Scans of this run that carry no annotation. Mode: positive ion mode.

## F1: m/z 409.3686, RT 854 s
<peaks>
(135.0013 11.4%)
(158.9667 4.1%)
(205.1919 3.1%)
(206.8945 4.3%)
(210.8869 4.0%)
(213.0136 3.2%)
(213.1675 4.0%)
(226.9518 4.3%)
(240.8615 3.7%)
(270.9776 3.9%)
(271.0582 4.5%)
(271.9830 3.3%)
(272.9751 3.2%)
(275.1463 5.1%)
(286.3265 6.9%)
(371.1592 4.3%)
(407.2214 4.4%)
(409.3651 100.0%)
</peaks>

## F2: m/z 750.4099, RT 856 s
<peaks>
(129.9942 12.8%)
(135.0015 20.0%)
(158.9722 11.8%)
(216.9218 11.4%)
(218.9197 18.6%)
(226.9538 23.2%)
(243.9448 13.8%)
(270.9777 11.2%)
(301.0493 15.6%)
(315.0659 11.2%)
(324.9199 12.2%)
(655.3284 12.2%)
(709.3777 100.0%)
(710.3831 52.5%)
(711.3815 62.7%)
(712.3784 35.1%)
(712.5309 12.2%)
(748.6499 11.6%)
</peaks>

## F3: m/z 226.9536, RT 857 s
<peaks>
(90.9801 58.6%)
(98.1099 56.1%)
(114.9531 37.9%)
(128.1463 44.0%)
(143.9572 46.6%)
(148.9789 49.1%)
(158.9646 100.0%)
(168.1801 37.1%)
(169.0743 37.9%)
(184.0870 34.5%)
(184.2042 74.1%)
(184.9845 39.7%)
(185.1050 54.3%)
(185.2066 47.4%)
(208.1705 51.8%)
(210.1161 41.4%)
(211.1155 41.4%)
(212.1230 43.1%)
</peaks>

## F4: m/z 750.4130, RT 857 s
<peaks>
(135.0030 5.6%)
(175.0312 5.2%)
(215.0665 4.6%)
(226.9512 12.4%)
(270.9885 9.4%)
(310.9218 5.6%)
(340.2055 6.7%)
(474.9664 5.3%)
(546.0455 4.7%)
(683.3207 6.1%)
(693.3524 4.4%)
(694.3536 7.9%)
(695.3468 5.4%)
(709.3801 100.0%)
(710.3848 44.6%)
(711.3797 56.1%)
(712.1854 4.6%)
(712.3865 12.4%)
</peaks>

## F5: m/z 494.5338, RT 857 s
<peaks>
(102.0881 6.8%)
(114.0926 7.5%)
(217.0997 7.1%)
(226.9503 7.8%)
(242.2518 15.4%)
(250.1791 7.6%)
(270.2782 10.8%)
(304.2032 6.8%)
(340.3524 6.7%)
(357.1915 6.8%)
(368.3888 9.3%)
(382.3346 8.3%)
(414.9993 6.9%)
(429.3435 6.0%)
(454.9686 6.2%)
(478.1499 7.2%)
(491.3518 6.2%)
(494.5335 100.0%)
</peaks>

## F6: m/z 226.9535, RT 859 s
<peaks>
(90.9763 70.9%)
(116.9718 46.5%)
(128.1415 66.3%)
(139.9876 55.8%)
(142.1623 73.3%)
(158.9622 100.0%)
(167.0720 65.1%)
(167.1775 38.4%)
(171.0908 47.7%)
(182.0833 57.0%)
(184.2030 46.5%)
(198.0595 30.2%)
(200.1066 34.9%)
(212.1315 32.6%)
(213.1385 48.9%)
(225.1428 47.7%)
</peaks>

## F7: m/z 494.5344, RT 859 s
<peaks>
(135.0021 11.2%)
(150.1247 10.4%)
(163.0119 13.4%)
(184.8924 12.8%)
(217.0760 10.2%)
(242.2465 28.9%)
(247.0159 9.4%)
(256.2670 30.1%)
(265.9620 10.8%)
(270.2751 11.8%)
(270.9796 16.8%)
(272.9127 10.6%)
(296.3197 10.0%)
(326.3561 9.0%)
(356.8942 16.4%)
(429.9620 8.8%)
(471.7954 9.2%)
(494.5293 100.0%)
</peaks>

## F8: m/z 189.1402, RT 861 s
<peaks>
(121.0863 6.4%)
(134.0969 35.2%)
(134.9615 4.6%)
(135.1038 11.1%)
(145.0744 5.1%)
(147.0998 5.4%)
(148.1119 10.7%)
(149.1189 44.3%)
(150.1205 5.0%)
(151.1315 5.1%)
(157.0729 6.1%)
(158.0922 6.4%)
(159.0847 5.9%)
(159.1098 5.3%)
(160.1105 6.3%)
(174.1100 11.1%)
(175.1337 5.6%)
(189.1395 100.0%)
</peaks>

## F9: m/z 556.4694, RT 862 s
<peaks>
(129.9842 55.3%)
(134.9986 48.2%)
(151.1266 48.2%)
(158.9617 89.4%)
(200.9605 54.4%)
(217.1053 60.5%)
(226.9490 56.1%)
(255.9249 60.5%)
(265.9655 100.0%)
(273.1744 43.0%)
(286.9465 49.1%)
(294.9407 48.2%)
(338.9656 56.1%)
(352.8889 43.8%)
(354.0312 61.4%)
(489.8922 48.2%)
(516.5222 70.2%)
(554.8980 57.9%)
</peaks>

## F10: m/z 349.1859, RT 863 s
<peaks>
(150.1300 7.0%)
(170.0952 8.5%)
(175.0336 8.1%)
(213.0193 8.0%)
(216.9206 6.5%)
(226.9410 5.7%)
(256.2687 13.3%)
(265.9546 4.1%)
(291.0808 5.7%)
(307.2650 5.5%)
(338.0611 4.7%)
(347.1634 7.7%)
(349.1836 100.0%)
</peaks>

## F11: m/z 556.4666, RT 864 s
<peaks>
(150.1276 11.1%)
(217.1056 11.8%)
(226.9476 21.6%)
(284.8984 10.0%)
(311.0057 13.1%)
(311.2901 13.8%)
(352.8970 33.6%)
(360.0253 11.8%)
(380.9502 12.4%)
(420.8830 16.4%)
(422.8647 10.7%)
(430.9240 10.3%)
(445.3452 10.5%)
(516.4973 13.1%)
(554.2694 11.1%)
(554.3985 10.9%)
(554.6192 11.4%)
(556.4651 100.0%)
</peaks>

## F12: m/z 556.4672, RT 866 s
<peaks>
(129.9893 22.9%)
(131.0802 20.8%)
(156.9956 20.3%)
(158.9637 42.4%)
(216.9229 23.7%)
(218.9185 26.7%)
(226.9506 39.4%)
(311.9155 19.5%)
(336.9368 24.1%)
(352.8923 22.5%)
(378.9176 19.9%)
(447.3805 21.6%)
(517.5156 22.5%)
(553.6283 20.3%)
(553.6894 23.7%)
(554.4516 29.2%)
(554.8842 28.8%)
(556.4603 100.0%)
</peaks>

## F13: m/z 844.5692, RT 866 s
<peaks>
(135.1080 10.6%)
(150.1297 100.0%)
(151.1339 9.8%)
(200.9521 20.1%)
(243.9408 11.7%)
(270.9738 9.4%)
(294.9271 9.9%)
(306.8851 11.0%)
(313.0061 10.6%)
(377.2266 9.6%)
(449.1840 9.8%)
(531.9625 10.5%)
(537.9187 11.5%)
(673.5131 11.9%)
(773.6121 12.9%)
(776.9114 10.1%)
(841.6462 10.3%)
(844.5657 9.9%)
</peaks>

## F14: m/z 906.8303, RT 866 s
<peaks>
(129.9842 29.0%)
(158.9677 15.5%)
(200.9550 19.3%)
(226.9542 100.0%)
(243.9398 19.8%)
(288.1987 14.0%)
(311.9261 14.0%)
(316.9939 14.5%)
(362.9279 53.7%)
(404.9094 14.2%)
(706.8099 14.2%)
(766.8924 15.5%)
(770.8725 20.6%)
(772.6515 14.2%)
(773.6335 15.3%)
(864.9968 16.0%)
(873.6283 14.5%)
(874.6227 19.3%)
</peaks>

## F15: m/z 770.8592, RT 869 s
<peaks>
(109.1045 10.7%)
(150.1300 11.3%)
(158.9655 19.1%)
(195.0970 11.3%)
(226.9512 100.0%)
(260.9508 14.6%)
(270.9808 15.4%)
(315.0018 12.4%)
(354.2782 12.6%)
(362.9268 14.8%)
(423.2287 11.5%)
(430.9134 37.6%)
(498.9056 19.8%)
(566.8822 26.9%)
(579.5374 15.9%)
(580.5115 12.4%)
(634.8803 13.9%)
(697.3909 10.9%)
</peaks>

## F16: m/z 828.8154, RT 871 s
<peaks>
(124.9972 13.7%)
(136.0037 13.0%)
(158.9646 20.9%)
(184.0684 24.2%)
(216.9401 17.3%)
(226.9518 100.0%)
(243.9473 15.6%)
(271.9839 13.9%)
(294.9402 14.9%)
(490.8768 17.5%)
(555.6147 13.4%)
(610.7685 15.8%)
(634.8627 13.2%)
(634.8939 13.4%)
(694.8105 19.9%)
(762.6201 15.1%)
(765.4862 14.6%)
(807.9509 16.1%)
</peaks>

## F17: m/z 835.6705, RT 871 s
<peaks>
(226.8772 16.0%)
(226.9542 100.0%)
(294.2978 17.4%)
(362.9301 21.8%)
(412.8690 16.2%)
(430.9170 24.5%)
(556.8838 16.5%)
(566.8908 23.0%)
(595.4189 15.3%)
(634.8819 23.2%)
(650.5895 23.7%)
(652.5981 15.5%)
(702.8674 21.5%)
(765.5771 18.4%)
(770.8441 16.0%)
(776.6058 17.9%)
(833.8292 16.7%)
(835.6726 53.3%)
</peaks>

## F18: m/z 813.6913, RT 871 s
<peaks>
(135.0024 9.2%)
(136.0075 7.8%)
(150.1285 14.8%)
(184.0740 100.0%)
(226.9512 12.6%)
(270.9828 19.2%)
(333.2769 8.4%)
(362.9271 13.8%)
(401.9390 9.0%)
(452.9032 7.9%)
(527.3183 8.5%)
(541.8077 7.9%)
(556.8833 8.1%)
(600.5095 9.0%)
(678.9076 21.0%)
(746.5766 9.2%)
(811.5971 11.8%)
(813.6845 33.2%)
</peaks>

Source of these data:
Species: Actinomyces naeslundii
Mass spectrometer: maXis
Preparation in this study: Biofilm cultures extracted with ethyl acetate, then acetonitrile/methanol; UHPLC Kinetex C18 column, Bruker maXis qTOF, ESI positive mode, m/z 100-2000, data-dependent MS/MS.
Medium: SHI medium
Time: 5 h
Material: bacterial culture extract
Dataset: Actinomyces naeslundi oral isolate
